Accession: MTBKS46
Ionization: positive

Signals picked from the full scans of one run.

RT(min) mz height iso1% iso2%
28.03 421.352 8.5e5 - -
28.03 443.334 8.5e5 - -
28.08 377.326 1.9e6 25 -
28.08 145.541 1.4e6 - -
28.29 184.986 1.2e6 - -
28.34 237.164 8.9e5 - -
28.34 527.379 8.2e5 93 -
28.39 419.315 2.5e6 36 -
28.39 145.541 1.4e6 - -
28.39 382.752 9.4e5 49 -
28.45 251.047 8.8e5 - -
28.50 145.542 1.1e6 - -
28.55 381.755 2.3e6 44 -
28.60 237.164 2.0e6 - -
28.60 220.039 1.4e6 - -
28.60 145.541 1.3e6 - -
28.71 382.753 1.2e6 - -
28.71 145.541 1.2e6 - -
28.71 527.379 1.0e6 49 -
28.81 145.541 1.4e6 - -
28.92 419.315 2.7e6 29 -
28.92 447.347 1.9e6 - -
28.97 184.986 2.5e6 - -
28.97 207.159 1.0e6 - -
28.97 186.058 1.0e6 - -
28.97 186.981 9.3e5 - -
28.97 333.282 8.4e5 23 34
28.97 201.976 8.3e5 - -
29.07 381.755 2.7e6 - -
29.13 220.038 1.1e6 - -
29.13 202.078 9.4e5 - -
29.23 184.986 1.6e6 - -
29.23 145.542 1.3e6 - -
29.23 220.039 9.9e5 - -
29.34 527.379 1.6e6 - -
29.34 593.311 1.5e6 - -
29.39 563.852 1.1e7 68 -
29.39 591.812 6.1e6 - -
29.39 361.237 1.5e6 31 -
29.39 590.308 1.0e6 66 -
29.39 186.058 9.8e5 - -
29.44 256.264 1.2e7 - -
29.44 381.755 3.3e6 - -
29.49 145.542 1.3e6 - -
29.49 333.282 8.4e5 - -
29.55 364.780 9.2e5 - -
29.60 145.543 8.5e5 - -
29.65 256.263 1.0e6 - -
29.70 382.257 1.3e6 - -
29.75 186.058 1.2e6 - -
29.86 270.279 1.7e6 - -
29.86 282.279 1.5e6 - -
29.91 145.542 1.5e6 - -
